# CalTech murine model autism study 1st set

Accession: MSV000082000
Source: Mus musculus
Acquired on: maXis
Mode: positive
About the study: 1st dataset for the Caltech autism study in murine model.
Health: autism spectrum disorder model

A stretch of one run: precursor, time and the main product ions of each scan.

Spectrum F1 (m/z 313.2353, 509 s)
mz 116.0789 abund 61
mz 135.1102 abund 59
mz 153.1264 abund 59
mz 179.9549 abund 38
mz 197.0687 abund 65
mz 214.8911 abund 53
mz 225.9214 abund 40
mz 249.0158 abund 67
mz 254.0563 abund 55
mz 264.9535 abund 67
mz 274.2020 abund 86
mz 276.0094 abund 51
mz 278.2151 abund 44
mz 279.3423 abund 51
mz 301.0920 abund 61
mz 305.9163 abund 38
mz 311.1632 abund 112
mz 313.2374 abund 999

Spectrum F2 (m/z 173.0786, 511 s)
mz 100.9492 abund 144
mz 112.9323 abund 91
mz 127.0338 abund 80
mz 128.9907 abund 49
mz 131.9189 abund 42
mz 131.9361 abund 95
mz 133.9313 abund 65
mz 140.0306 abund 91
mz 142.9541 abund 87
mz 149.9275 abund 68
mz 158.0402 abund 87
mz 167.9731 abund 76
mz 170.9807 abund 144
mz 173.0792 abund 999

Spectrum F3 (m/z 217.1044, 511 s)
mz 80.9482 abund 62
mz 130.9947 abund 84
mz 133.9269 abund 93
mz 140.9982 abund 74
mz 143.0314 abund 90
mz 151.9414 abund 182
mz 156.8882 abund 65
mz 163.0294 abund 65
mz 164.0974 abund 87
mz 171.0222 abund 71
mz 174.9089 abund 62
mz 174.9525 abund 121
mz 175.9187 abund 65
mz 185.1068 abund 62
mz 192.8737 abund 96
mz 193.9281 abund 80
mz 215.1844 abund 93
mz 217.1068 abund 999

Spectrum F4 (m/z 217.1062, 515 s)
mz 133.9280 abund 115
mz 135.9285 abund 112
mz 151.9426 abund 72
mz 156.1091 abund 45
mz 174.9567 abund 56
mz 174.9892 abund 51
mz 176.9502 abund 48
mz 176.9774 abund 72
mz 183.2026 abund 37
mz 187.1198 abund 88
mz 192.9760 abund 67
mz 194.1189 abund 83
mz 217.1045 abund 999

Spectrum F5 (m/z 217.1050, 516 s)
mz 133.9307 abund 154
mz 135.0698 abund 90
mz 135.9258 abund 70
mz 140.9959 abund 64
mz 151.9405 abund 55
mz 152.9492 abund 84
mz 152.9733 abund 58
mz 156.8896 abund 61
mz 170.1032 abund 64
mz 174.9528 abund 70
mz 174.9738 abund 52
mz 174.9954 abund 61
mz 176.9879 abund 55
mz 181.1172 abund 87
mz 185.0449 abund 67
mz 206.8655 abund 58
mz 212.9974 abund 58
mz 217.1061 abund 999

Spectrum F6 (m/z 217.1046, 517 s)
mz 133.9323 abund 117
mz 134.9267 abund 111
mz 135.9229 abund 123
mz 150.0452 abund 108
mz 159.0060 abund 105
mz 179.0029 abund 99
mz 190.9873 abund 60
mz 194.9867 abund 75
mz 198.1531 abund 45
mz 204.0851 abund 66
mz 217.1054 abund 999

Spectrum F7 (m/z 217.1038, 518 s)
mz 89.9656 abund 116
mz 115.9611 abund 75
mz 116.9872 abund 116
mz 134.9655 abund 75
mz 135.9273 abund 162
mz 156.9768 abund 79
mz 174.9552 abund 129
mz 175.0061 abund 108
mz 176.9782 abund 108
mz 180.9778 abund 95
mz 184.0342 abund 203
mz 185.0060 abund 108
mz 198.9990 abund 87
mz 199.0442 abund 104
mz 207.9408 abund 104
mz 212.8698 abund 116
mz 215.0257 abund 100
mz 217.1054 abund 999

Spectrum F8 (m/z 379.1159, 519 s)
mz 97.0961 abund 107
mz 105.0351 abund 133
mz 111.1160 abund 116
mz 123.0804 abund 129
mz 154.9469 abund 141
mz 163.0441 abund 107
mz 163.0744 abund 999
mz 182.9156 abund 107
mz 244.9708 abund 129
mz 291.1465 abund 129
mz 308.2256 abund 103
mz 316.9726 abund 103
mz 318.2415 abund 103
mz 321.0305 abund 124
mz 335.9659 abund 129
mz 358.9423 abund 120
mz 377.2065 abund 879
mz 379.1157 abund 772

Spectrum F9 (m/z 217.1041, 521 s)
mz 97.9898 abund 104
mz 99.1143 abund 101
mz 132.9681 abund 97
mz 133.9326 abund 112
mz 143.9986 abund 116
mz 151.9440 abund 86
mz 153.9170 abund 82
mz 153.9407 abund 86
mz 157.0199 abund 97
mz 168.0528 abund 104
mz 174.9583 abund 145
mz 176.9438 abund 153
mz 178.0874 abund 116
mz 192.9728 abund 112
mz 194.9697 abund 101
mz 210.9188 abund 93
mz 215.2613 abund 93
mz 217.1034 abund 999

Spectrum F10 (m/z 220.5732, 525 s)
mz 80.9477 abund 55
mz 81.0647 abund 55
mz 105.0337 abund 999
mz 150.9843 abund 132
mz 158.0094 abund 50
mz 160.9928 abund 279
mz 161.0952 abund 260
mz 163.0773 abund 97
mz 166.0070 abund 88
mz 166.9853 abund 61
mz 179.0032 abund 69
mz 191.0522 abund 111
mz 197.0131 abund 154
mz 209.0260 abund 66
mz 209.0641 abund 637
mz 210.0696 abund 118
mz 211.9924 abund 54
mz 218.0696 abund 92

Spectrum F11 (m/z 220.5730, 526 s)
mz 77.0378 abund 78
mz 105.0331 abund 999
mz 106.0386 abund 98
mz 140.0004 abund 52
mz 150.9831 abund 228
mz 160.9973 abund 120
mz 161.9926 abund 75
mz 163.0759 abund 190
mz 163.9811 abund 83
mz 167.9954 abund 57
mz 178.9988 abund 133
mz 182.9721 abund 83
mz 192.9794 abund 55
mz 197.0120 abund 311
mz 200.0616 abund 54
mz 209.0634 abund 603
mz 218.0721 abund 106
mz 219.0339 abund 59

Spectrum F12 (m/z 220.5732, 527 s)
mz 105.0338 abund 999
mz 117.0016 abund 105
mz 135.0468 abund 87
mz 152.1886 abund 87
mz 154.9787 abund 66
mz 164.0807 abund 75
mz 176.0186 abund 60
mz 179.0032 abund 295
mz 180.0095 abund 160
mz 184.8987 abund 79
mz 191.0202 abund 73
mz 191.0586 abund 128
mz 200.0673 abund 85
mz 205.0015 abund 62
mz 209.0320 abund 92
mz 209.0658 abund 420
mz 215.0230 abund 66
mz 218.0667 abund 111

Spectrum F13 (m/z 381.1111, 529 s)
mz 101.0608 abund 95
mz 134.9989 abund 74
mz 166.9350 abund 95
mz 204.0894 abund 74
mz 216.9725 abund 58
mz 229.0719 abund 68
mz 262.7316 abund 95
mz 271.1508 abund 68
mz 273.9799 abund 101
mz 329.1234 abund 83
mz 335.6558 abund 98
mz 339.1656 abund 71
mz 362.1745 abund 141
mz 362.4440 abund 101
mz 369.0605 abund 101
mz 376.9533 abund 74
mz 378.7611 abund 117
mz 381.1130 abund 999

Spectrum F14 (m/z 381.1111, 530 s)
mz 115.9588 abund 118
mz 135.0071 abund 129
mz 143.0031 abund 104
mz 159.9870 abund 104
mz 161.0897 abund 136
mz 238.1224 abund 93
mz 263.0416 abund 100
mz 273.0741 abund 115
mz 290.8382 abund 93
mz 293.1828 abund 97
mz 298.9169 abund 97
mz 310.0500 abund 93
mz 310.9008 abund 118
mz 330.0231 abund 215
mz 336.3937 abund 97
mz 338.1146 abund 115
mz 338.1478 abund 125
mz 381.1109 abund 999

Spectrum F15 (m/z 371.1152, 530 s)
mz 105.0332 abund 611
mz 127.0870 abund 41
mz 163.0758 abund 999
mz 166.2107 abund 63
mz 166.9974 abund 44
mz 230.9188 abund 49
mz 241.0399 abund 47
mz 311.0564 abund 41
mz 317.0080 abund 59
mz 321.9649 abund 44
mz 342.0338 abund 65
mz 369.1471 abund 90

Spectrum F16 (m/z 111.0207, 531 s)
mz 77.9970 abund 436
mz 78.9991 abund 331
mz 83.9985 abund 310
mz 87.0039 abund 999
mz 88.0049 abund 379
mz 97.0096 abund 326
mz 98.0080 abund 216
mz 99.0123 abund 662
mz 99.9499 abund 168
mz 99.9853 abund 147
mz 100.0124 abund 458
mz 108.0202 abund 205
mz 109.0210 abund 500
mz 111.0200 abund 258

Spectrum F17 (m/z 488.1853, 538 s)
mz 91.0543 abund 999
mz 92.0573 abund 55
mz 217.0541 abund 55
mz 235.0642 abund 96
mz 253.0764 abund 102
mz 261.0437 abund 87
mz 271.0853 abund 49
mz 279.0548 abund 95
mz 297.0645 abund 177
mz 425.1655 abund 64
mz 488.1889 abund 67

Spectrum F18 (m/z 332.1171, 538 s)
mz 91.0542 abund 999
mz 92.0577 abund 78
mz 149.0234 abund 275
mz 205.0857 abund 111
mz 217.0554 abund 73
mz 235.0652 abund 85
mz 253.0736 abund 138
mz 271.0853 abund 104
mz 279.0551 abund 82
mz 297.0647 abund 153
mz 313.1450 abund 41

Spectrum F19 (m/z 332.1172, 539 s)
mz 91.0539 abund 999
mz 92.0579 abund 45
mz 149.0244 abund 313
mz 160.9913 abund 79
mz 205.0871 abund 157
mz 206.0825 abund 96
mz 217.0533 abund 123
mz 235.0677 abund 55
mz 253.0732 abund 91
mz 255.0781 abund 44
mz 271.0876 abund 267
mz 272.0868 abund 48
mz 278.8255 abund 41
mz 279.0502 abund 48
mz 297.0681 abund 141
mz 314.1441 abund 48
mz 315.0729 abund 53

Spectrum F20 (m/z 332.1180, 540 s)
mz 91.0550 abund 999
mz 92.0585 abund 334
mz 147.0141 abund 101
mz 149.0224 abund 750
mz 151.0956 abund 124
mz 179.0281 abund 109
mz 190.0459 abund 120
mz 205.0873 abund 319
mz 206.0906 abund 179
mz 234.1870 abund 113
mz 253.0661 abund 194
mz 282.8637 abund 109
mz 297.0659 abund 101
mz 307.2440 abund 113
mz 308.2119 abund 128
mz 308.9917 abund 109
mz 313.1392 abund 163
mz 313.1674 abund 117

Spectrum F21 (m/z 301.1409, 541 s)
mz 91.0522 abund 89
mz 129.0235 abund 95
mz 133.0891 abund 73
mz 155.0000 abund 82
mz 174.9736 abund 76
mz 192.1360 abund 73
mz 192.8990 abund 89
mz 195.1250 abund 82
mz 217.0460 abund 98
mz 248.8779 abund 82
mz 271.0933 abund 149
mz 271.7143 abund 76
mz 276.9107 abund 76
mz 278.9084 abund 95
mz 281.2609 abund 79
mz 283.1646 abund 105
mz 296.9923 abund 82
mz 301.1429 abund 999

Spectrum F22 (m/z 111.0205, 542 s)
mz 77.9988 abund 359
mz 78.9986 abund 74
mz 81.9647 abund 61
mz 87.0042 abund 999
mz 88.0054 abund 720
mz 88.0959 abund 64
mz 96.0082 abund 411
mz 97.0090 abund 643
mz 98.0107 abund 156
mz 98.9959 abund 120
mz 100.0129 abund 484
mz 106.0146 abund 267

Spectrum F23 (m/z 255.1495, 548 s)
mz 105.0688 abund 93
mz 133.0498 abund 112
mz 136.0745 abund 66
mz 139.1143 abund 73
mz 148.0716 abund 83
mz 149.0669 abund 116
mz 149.0939 abund 60
mz 171.0889 abund 66
mz 172.0831 abund 79
mz 191.9542 abund 99
mz 216.1700 abund 112
mz 222.9221 abund 73
mz 231.8990 abund 66
mz 232.9974 abund 76
mz 238.0978 abund 96
mz 240.1290 abund 169
mz 251.0893 abund 86
mz 255.1510 abund 999

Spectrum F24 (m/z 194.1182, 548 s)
mz 77.9488 abund 55
mz 130.9995 abund 118
mz 135.0457 abund 277
mz 143.0411 abund 122
mz 152.9405 abund 107
mz 153.0168 abund 81
mz 155.1244 abund 92
mz 155.9761 abund 85
mz 169.9775 abund 129
mz 170.9536 abund 77
mz 171.0075 abund 103
mz 172.9861 abund 140
mz 174.9728 abund 85
mz 190.9474 abund 81
mz 194.1143 abund 999

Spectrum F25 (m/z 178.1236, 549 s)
mz 113.9629 abund 64
mz 118.9439 abund 36
mz 119.0480 abund 61
mz 123.0779 abund 76
mz 133.0782 abund 103
mz 134.9794 abund 67
mz 135.9238 abund 94
mz 136.9592 abund 64
mz 153.9325 abund 67
mz 178.1244 abund 999

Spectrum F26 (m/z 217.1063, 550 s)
mz 98.9802 abund 67
mz 121.0437 abund 70
mz 133.9292 abund 105
mz 151.9396 abund 48
mz 155.9746 abund 142
mz 159.0076 abund 59
mz 164.0134 abund 91
mz 173.9166 abund 59
mz 174.9531 abund 86
mz 176.9486 abund 204
mz 186.0913 abund 56
mz 192.9579 abund 51
mz 193.9945 abund 67
mz 195.0155 abund 56
mz 201.1179 abund 54
mz 204.0642 abund 83
mz 210.9270 abund 56
mz 217.1031 abund 999

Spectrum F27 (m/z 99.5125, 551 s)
mz 78.9999 abund 204
mz 87.0054 abund 467
mz 88.0032 abund 226
mz 88.0219 abund 262
mz 88.8984 abund 102
mz 96.0084 abund 401
mz 97.0111 abund 999

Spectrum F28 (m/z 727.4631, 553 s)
mz 97.0975 abund 22
mz 166.0985 abund 22
mz 184.0729 abund 130
mz 249.2127 abund 24
mz 292.2238 abund 35
mz 358.1305 abund 25
mz 363.2873 abund 23
mz 462.7436 abund 27
mz 479.2977 abund 25
mz 542.4847 abund 36
mz 589.5508 abund 23
mz 641.3092 abund 26
mz 641.3558 abund 55
mz 642.8668 abund 22
mz 724.5079 abund 57
mz 725.2344 abund 28
mz 725.5475 abund 38
mz 727.4644 abund 999

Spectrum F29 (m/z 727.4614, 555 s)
mz 159.0152 abund 47
mz 184.0694 abund 201
mz 232.0881 abund 34
mz 238.8744 abund 33
mz 363.3013 abund 35
mz 370.0014 abund 30
mz 390.9603 abund 34
mz 409.9432 abund 33
mz 477.2463 abund 43
mz 542.4970 abund 46
mz 560.7636 abund 34
mz 620.1061 abund 34
mz 626.9973 abund 35
mz 641.3436 abund 40
mz 688.3769 abund 33
mz 724.5114 abund 77
mz 725.5635 abund 81
mz 727.4629 abund 999

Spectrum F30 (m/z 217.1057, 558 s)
mz 122.1270 abund 29
mz 133.9292 abund 265
mz 135.8982 abund 67
mz 135.9195 abund 53
mz 136.9882 abund 43
mz 140.9990 abund 41
mz 145.1011 abund 77
mz 153.9353 abund 59
mz 156.8858 abund 57
mz 173.9754 abund 45
mz 174.9054 abund 73
mz 174.9571 abund 102
mz 190.0920 abund 49
mz 191.0025 abund 47
mz 192.9728 abund 47
mz 210.9741 abund 55
mz 217.1053 abund 999

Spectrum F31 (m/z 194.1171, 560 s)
mz 94.9465 abund 80
mz 112.1135 abund 96
mz 124.0057 abund 120
mz 128.9842 abund 140
mz 130.9647 abund 120
mz 134.9745 abund 92
mz 135.0441 abund 674
mz 136.0865 abund 120
mz 147.0814 abund 52
mz 152.9327 abund 108
mz 153.9793 abund 156
mz 157.9537 abund 132
mz 178.0924 abund 68
mz 194.1185 abund 999

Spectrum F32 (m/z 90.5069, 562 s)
mz 77.9993 abund 830
mz 86.9913 abund 271
mz 87.0068 abund 999
mz 88.0041 abund 880
mz 88.0244 abund 838

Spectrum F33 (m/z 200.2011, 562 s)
mz 116.9735 abund 109
mz 126.9610 abund 109
mz 141.9520 abund 148
mz 141.9896 abund 89
mz 143.9763 abund 109
mz 144.9198 abund 119
mz 149.0593 abund 99
mz 155.9667 abund 163
mz 157.9506 abund 143
mz 157.9743 abund 203
mz 158.9634 abund 109
mz 159.9701 abund 119
mz 170.9830 abund 139
mz 174.9001 abund 124
mz 175.9838 abund 302
mz 178.0164 abund 129
mz 180.1116 abund 173
mz 200.2043 abund 999

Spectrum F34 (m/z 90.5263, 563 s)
mz 77.9980 abund 121
mz 79.0012 abund 284
mz 79.0170 abund 272
mz 87.0042 abund 999
mz 88.0052 abund 208
mz 88.0261 abund 98

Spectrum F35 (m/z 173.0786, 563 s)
mz 90.9030 abund 71
mz 100.0805 abund 119
mz 113.9414 abund 87
mz 131.9279 abund 71
mz 133.9256 abund 51
mz 149.9399 abund 161
mz 149.9664 abund 80
mz 151.9385 abund 74
mz 153.9627 abund 51
mz 157.0135 abund 77
mz 173.0803 abund 999

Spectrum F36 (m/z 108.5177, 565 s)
mz 78.0002 abund 999
mz 82.9997 abund 348
mz 87.0044 abund 370
mz 96.0031 abund 561
mz 98.0120 abund 618

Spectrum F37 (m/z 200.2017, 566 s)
mz 83.0836 abund 46
mz 99.0808 abund 53
mz 115.9495 abund 28
mz 115.9776 abund 28
mz 116.9681 abund 61
mz 117.9552 abund 30
mz 118.9451 abund 32
mz 119.0856 abund 37
mz 134.9956 abund 39
mz 135.9428 abund 46
mz 140.8924 abund 43
mz 154.9590 abund 53
mz 157.9754 abund 85
mz 175.9794 abund 98
mz 175.9892 abund 102
mz 177.0190 abund 85
mz 177.9500 abund 48
mz 200.2030 abund 999

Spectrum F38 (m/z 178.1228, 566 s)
mz 119.0488 abund 169
mz 131.0410 abund 58
mz 135.9317 abund 94
mz 137.9250 abund 111
mz 153.9350 abund 69
mz 158.9955 abund 78
mz 160.0975 abund 83
mz 178.1245 abund 999

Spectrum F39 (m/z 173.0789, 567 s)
mz 86.0952 abund 109
mz 86.9638 abund 143
mz 128.9858 abund 76
mz 130.9391 abund 88
mz 133.9275 abund 185
mz 140.9594 abund 101
mz 149.9464 abund 105
mz 150.9782 abund 80
mz 151.9378 abund 143
mz 153.9578 abund 147
mz 154.9682 abund 105
mz 155.1113 abund 122
mz 159.0683 abund 80
mz 173.0769 abund 999

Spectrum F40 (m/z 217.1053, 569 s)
mz 74.9317 abund 77
mz 95.0322 abund 77
mz 116.9922 abund 51
mz 132.9574 abund 102
mz 134.8893 abund 61
mz 152.9440 abund 45
mz 156.8937 abund 54
mz 156.9331 abund 64
mz 171.0954 abund 70
mz 174.0225 abund 61
mz 174.9137 abund 106
mz 186.9415 abund 67
mz 191.9672 abund 48
mz 192.9128 abund 86
mz 194.9908 abund 80
mz 201.1633 abund 67
mz 217.1033 abund 999

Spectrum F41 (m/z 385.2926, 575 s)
mz 125.1451 abund 160
mz 140.9832 abund 104
mz 153.1674 abund 87
mz 155.0819 abund 104
mz 253.9403 abund 120
mz 257.1633 abund 117
mz 298.8827 abund 70
mz 306.8871 abund 84
mz 314.9247 abund 80
mz 324.3168 abund 90
mz 336.9113 abund 90
mz 344.7447 abund 80
mz 352.8861 abund 80
mz 379.9061 abund 74
mz 382.3392 abund 74
mz 383.1777 abund 130
mz 383.3376 abund 97
mz 385.2903 abund 999

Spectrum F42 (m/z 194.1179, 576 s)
mz 89.0622 abund 123
mz 94.8984 abund 58
mz 97.9929 abund 103
mz 133.0885 abund 136
mz 135.0452 abund 201
mz 137.0288 abund 95
mz 151.0981 abund 99
mz 153.0669 abund 95
mz 172.9799 abund 111
mz 176.9908 abund 119
mz 183.0986 abund 62
mz 188.9900 abund 144
mz 194.1193 abund 999

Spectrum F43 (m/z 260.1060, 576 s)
mz 125.8930 abund 55
mz 159.0788 abund 88
mz 189.8621 abund 77
mz 192.9171 abund 103
mz 199.0551 abund 96
mz 216.1111 abund 151
mz 218.1546 abund 74
mz 230.8862 abund 55
mz 233.9895 abund 85
mz 258.2831 abund 81
mz 260.1051 abund 999

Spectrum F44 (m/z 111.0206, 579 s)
mz 77.9986 abund 102
mz 87.0060 abund 218
mz 88.0036 abund 661
mz 89.0010 abund 124
mz 91.0113 abund 111
mz 96.0121 abund 84
mz 97.0100 abund 999
mz 97.9766 abund 191
mz 97.9969 abund 129
mz 99.0120 abund 115
mz 99.9934 abund 133
mz 106.0172 abund 124
mz 109.0209 abund 262
mz 109.0876 abund 80

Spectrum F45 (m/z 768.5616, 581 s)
mz 169.7942 abund 78
mz 184.0735 abund 999
mz 185.0780 abund 274
mz 283.0198 abund 77
mz 341.3134 abund 152
mz 396.3235 abund 71
mz 623.5142 abund 92
mz 624.5075 abund 108
mz 625.5165 abund 109
mz 627.5369 abund 952
mz 628.5439 abund 475
mz 629.5513 abund 80
mz 764.5998 abund 93
mz 765.5297 abund 81
mz 765.6191 abund 138
mz 766.5336 abund 146
mz 766.5965 abund 69
mz 768.5572 abund 551

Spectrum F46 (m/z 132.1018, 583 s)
mz 86.0967 abund 999
mz 87.0995 abund 78
mz 88.0246 abund 97
mz 114.8643 abund 68
mz 132.1029 abund 769

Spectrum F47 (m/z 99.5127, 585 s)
mz 76.9979 abund 219
mz 83.9952 abund 146
mz 87.0057 abund 146
mz 91.9621 abund 274
mz 96.0068 abund 201
mz 97.0105 abund 999

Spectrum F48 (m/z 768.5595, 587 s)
mz 125.0001 abund 73
mz 184.0729 abund 999
mz 185.0772 abund 221
mz 186.0780 abund 79
mz 255.2360 abund 63
mz 330.2786 abund 99
mz 341.3096 abund 194
mz 342.3127 abund 70
mz 623.5272 abund 74
mz 624.5107 abund 160
mz 625.5114 abund 111
mz 627.5396 abund 720
mz 628.5416 abund 337
mz 764.6182 abund 182
mz 765.5431 abund 75
mz 765.6117 abund 82
mz 766.5294 abund 199
mz 768.5564 abund 573

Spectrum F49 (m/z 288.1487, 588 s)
mz 76.0239 abund 77
mz 107.0664 abund 71
mz 119.0867 abund 65
mz 174.0052 abund 86
mz 175.9038 abund 71
mz 181.1985 abund 77
mz 182.0794 abund 71
mz 182.9063 abund 68
mz 183.1045 abund 74
mz 207.8764 abund 105
mz 209.9860 abund 96
mz 229.1596 abund 111
mz 232.8515 abund 108
mz 233.8813 abund 86
mz 263.8848 abund 86
mz 266.9462 abund 77
mz 286.3089 abund 679
mz 288.1506 abund 999

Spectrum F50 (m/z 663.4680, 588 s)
mz 91.0672 abund 19
mz 133.0850 abund 17
mz 134.0912 abund 20
mz 149.1321 abund 16
mz 151.0755 abund 17
mz 175.0947 abund 17
mz 184.0790 abund 19
mz 369.0025 abund 18
mz 395.3832 abund 19
mz 494.1275 abund 17
mz 495.1143 abund 19
mz 521.3806 abund 19
mz 525.3524 abund 17
mz 601.7679 abund 20
mz 635.0326 abund 18
mz 659.5173 abund 22
mz 660.5151 abund 24
mz 663.4674 abund 999

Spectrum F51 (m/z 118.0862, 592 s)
mz 76.9338 abund 47
mz 118.0863 abund 999

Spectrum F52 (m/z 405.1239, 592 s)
mz 94.0698 abund 115
mz 98.9859 abund 115
mz 135.0016 abund 98
mz 149.0724 abund 135
mz 168.0089 abund 88
mz 176.9556 abund 101
mz 184.0759 abund 172
mz 210.9718 abund 91
mz 212.9141 abund 84
mz 216.0014 abund 81
mz 246.9904 abund 84
mz 248.9667 abund 95
mz 259.1177 abund 118
mz 274.9603 abund 91
mz 283.1718 abund 101
mz 293.1408 abund 88
mz 343.1985 abund 219
mz 405.1235 abund 999

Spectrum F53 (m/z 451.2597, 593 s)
mz 86.0972 abund 68
mz 108.0481 abund 54
mz 124.9974 abund 54
mz 147.9341 abund 59
mz 149.0237 abund 155
mz 167.0350 abund 73
mz 231.1444 abund 73
mz 233.1660 abund 75
mz 303.2402 abund 592
mz 304.2397 abund 125
mz 331.1822 abund 83
mz 359.0850 abund 54
mz 360.2155 abund 52
mz 379.1647 abund 52
mz 410.3063 abund 77
mz 415.2888 abund 60
mz 419.2793 abund 78
mz 451.2592 abund 999

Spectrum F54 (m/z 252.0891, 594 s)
mz 92.0936 abund 63
mz 115.9534 abund 65
mz 116.9601 abund 51
mz 121.0915 abund 54
mz 180.0756 abund 56
mz 192.0735 abund 56
mz 195.0900 abund 101
mz 207.0722 abund 72
mz 209.0580 abund 130
mz 213.9744 abund 47
mz 224.0760 abund 67
mz 225.0704 abund 49
mz 227.9497 abund 56
mz 234.0833 abund 101
mz 235.0864 abund 244
mz 238.0773 abund 65
mz 245.9447 abund 51
mz 252.0881 abund 999

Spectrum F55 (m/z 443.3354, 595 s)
mz 116.0619 abund 31
mz 135.1146 abund 22
mz 148.9781 abund 22
mz 184.0703 abund 33
mz 321.2129 abund 39
mz 337.0520 abund 23
mz 343.1807 abund 22
mz 345.9341 abund 22
mz 352.0832 abund 23
mz 355.1863 abund 24
mz 357.1830 abund 35
mz 359.2592 abund 25
mz 379.2315 abund 22
mz 392.7756 abund 24
mz 412.1978 abund 23
mz 413.7878 abund 31
mz 441.1643 abund 27
mz 443.3347 abund 999

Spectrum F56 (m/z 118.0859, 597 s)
mz 112.9552 abund 68
mz 118.0867 abund 999

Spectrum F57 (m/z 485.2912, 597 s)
mz 111.0791 abund 98
mz 133.1019 abund 999
mz 134.1034 abund 170
mz 149.0239 abund 78
mz 149.0974 abund 179
mz 150.1012 abund 96
mz 153.0871 abund 143
mz 167.0468 abund 74
mz 171.1007 abund 94
mz 189.1149 abund 139
mz 283.1785 abund 80
mz 314.1924 abund 78
mz 319.1788 abund 87
mz 331.1389 abund 107
mz 412.7204 abund 94
mz 482.3998 abund 74
mz 483.1984 abund 114
mz 485.2952 abund 197

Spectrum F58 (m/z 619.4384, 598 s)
mz 156.1111 abund 43
mz 226.9143 abund 42
mz 238.0594 abund 42
mz 257.0113 abund 54
mz 260.9301 abund 49
mz 277.9465 abund 42
mz 316.9537 abund 49
mz 327.9742 abund 51
mz 400.2740 abund 35
mz 449.1403 abund 40
mz 450.7413 abund 82
mz 457.7372 abund 45
mz 475.1925 abund 37
mz 507.3773 abund 51
mz 552.6255 abund 45
mz 559.3846 abund 43
mz 562.0905 abund 37
mz 619.4389 abund 999

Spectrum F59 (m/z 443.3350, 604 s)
mz 86.0961 abund 32
mz 97.1040 abund 19
mz 121.1016 abund 24
mz 167.0520 abund 19
mz 171.0012 abund 22
mz 184.0059 abund 20
mz 184.0725 abund 22
mz 184.9921 abund 19
mz 271.0051 abund 19
mz 321.1551 abund 21
mz 339.1561 abund 22
mz 339.1913 abund 39
mz 339.2124 abund 41
mz 342.1943 abund 28
mz 383.1537 abund 21
mz 390.7961 abund 21
mz 400.7314 abund 19
mz 443.3329 abund 999

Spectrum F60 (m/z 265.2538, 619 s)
mz 93.0518 abund 74
mz 97.0645 abund 106
mz 97.1010 abund 59
mz 122.1104 abund 121
mz 123.1126 abund 86
mz 135.1198 abund 82
mz 151.1505 abund 67
mz 162.0422 abund 63
mz 165.1411 abund 110
mz 221.1494 abund 125
mz 221.9097 abund 78
mz 224.1563 abund 118
mz 247.2448 abund 321
mz 253.9047 abund 82
mz 265.2542 abund 999

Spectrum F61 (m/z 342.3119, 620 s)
mz 79.0533 abund 103
mz 85.0633 abund 82
mz 95.0864 abund 110
mz 111.1196 abund 106
mz 142.9956 abund 96
mz 184.0745 abund 79
mz 191.0032 abund 82
mz 193.0563 abund 120
mz 199.1817 abund 72
mz 208.2117 abund 89
mz 247.2330 abund 116
mz 252.8914 abund 72
mz 265.2588 abund 157
mz 282.2783 abund 999
mz 283.2847 abund 236
mz 299.9785 abund 103
mz 301.2388 abund 110
mz 340.2654 abund 198

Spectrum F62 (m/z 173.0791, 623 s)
mz 105.9234 abund 106
mz 130.9646 abund 111
mz 131.9340 abund 115
mz 167.9678 abund 106
mz 173.0780 abund 999

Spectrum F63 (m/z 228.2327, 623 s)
mz 97.1003 abund 90
mz 98.9770 abund 55
mz 116.1087 abund 111
mz 121.1077 abund 124
mz 129.9966 abund 102
mz 140.0043 abund 141
mz 148.0872 abund 90
mz 158.0135 abund 111
mz 163.9615 abund 124
mz 166.0042 abund 85
mz 185.0282 abund 85
mz 186.9841 abund 102
mz 192.9988 abund 120
mz 205.1849 abund 81
mz 210.2231 abund 115
mz 212.1067 abund 107
mz 228.2338 abund 999

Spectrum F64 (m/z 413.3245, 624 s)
mz 163.0141 abund 47
mz 186.0484 abund 38
mz 241.9760 abund 36
mz 243.1331 abund 48
mz 248.0932 abund 45
mz 319.1933 abund 43
mz 321.2135 abund 66
mz 335.1943 abund 49
mz 337.2107 abund 64
mz 338.2097 abund 39
mz 339.2213 abund 51
mz 345.2109 abund 44
mz 357.2395 abund 53
mz 363.2393 abund 41
mz 391.7553 abund 54
mz 392.7538 abund 40
mz 401.8012 abund 46
mz 413.3263 abund 999

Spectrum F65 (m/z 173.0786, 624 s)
mz 100.1121 abund 135
mz 128.1125 abund 84
mz 130.0587 abund 148
mz 130.9282 abund 72
mz 131.1204 abund 101
mz 132.9801 abund 114
mz 144.9549 abund 97
mz 153.9564 abund 177
mz 173.0775 abund 999

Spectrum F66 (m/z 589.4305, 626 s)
mz 179.0065 abund 15
mz 223.0678 abund 24
mz 240.2390 abund 22
mz 242.1491 abund 22
mz 304.2607 abund 186
mz 305.2626 abund 104
mz 310.1272 abund 18
mz 339.8671 abund 15
mz 381.0922 abund 18
mz 389.2100 abund 19
mz 413.5002 abund 24
mz 448.3000 abund 25
mz 491.3462 abund 17
mz 504.7213 abund 26
mz 506.3701 abund 27
mz 530.3630 abund 35
mz 586.3220 abund 17
mz 589.4310 abund 999

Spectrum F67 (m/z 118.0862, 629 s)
mz 116.9640 abund 128
mz 117.4247 abund 55
mz 117.9616 abund 290
mz 118.0876 abund 999

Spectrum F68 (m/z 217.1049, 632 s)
mz 133.9273 abund 134
mz 135.9292 abund 51
mz 151.9507 abund 51
mz 156.9519 abund 70
mz 181.8214 abund 47
mz 190.9855 abund 33
mz 193.9349 abund 33
mz 193.9912 abund 70
mz 212.0021 abund 70
mz 217.1044 abund 999

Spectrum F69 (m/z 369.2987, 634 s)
mz 81.0708 abund 44
mz 183.1891 abund 67
mz 191.1793 abund 63
mz 214.1157 abund 46
mz 216.8546 abund 57
mz 249.1906 abund 40
mz 264.2707 abund 44
mz 272.1569 abund 31
mz 323.8108 abund 38
mz 326.7146 abund 63
mz 367.2180 abund 29
mz 367.3436 abund 42
mz 369.3013 abund 999

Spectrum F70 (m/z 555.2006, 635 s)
mz 149.0231 abund 999
mz 449.1574 abund 353
mz 450.1533 abund 46
mz 553.2478 abund 57
mz 555.1983 abund 437

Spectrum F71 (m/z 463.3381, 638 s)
mz 154.9340 abund 52
mz 169.9180 abund 60
mz 171.1088 abund 54
mz 171.1385 abund 999
mz 172.1259 abund 63
mz 215.0963 abund 60
mz 248.9562 abund 56
mz 341.2410 abund 56
mz 354.0280 abund 58
mz 355.1885 abund 52
mz 358.2477 abund 62
mz 371.2286 abund 60
mz 403.3059 abund 86
mz 413.7969 abund 52
mz 422.8091 abund 52
mz 435.6990 abund 56
mz 452.2169 abund 75
mz 461.3188 abund 103

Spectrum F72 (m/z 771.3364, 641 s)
mz 184.0739 abund 504
mz 341.3035 abund 48
mz 397.1634 abund 999
mz 398.1661 abund 265
mz 627.5333 abund 115
mz 628.5400 abund 73
mz 768.5656 abund 73
mz 769.5646 abund 56

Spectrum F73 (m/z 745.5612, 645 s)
mz 121.1030 abund 48
mz 184.0735 abund 999
mz 265.2593 abund 50
mz 308.2939 abund 96
mz 339.2905 abund 71
mz 600.5085 abund 79
mz 601.5115 abund 80
mz 602.5108 abund 54
mz 603.5361 abund 491
mz 604.5454 abund 163
mz 605.5480 abund 97
mz 742.5219 abund 68
mz 745.5526 abund 127

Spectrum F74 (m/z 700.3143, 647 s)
mz 184.0731 abund 102
mz 637.3068 abund 106
mz 638.3091 abund 41
mz 659.2870 abund 999
mz 660.2906 abund 347
mz 661.2966 abund 72
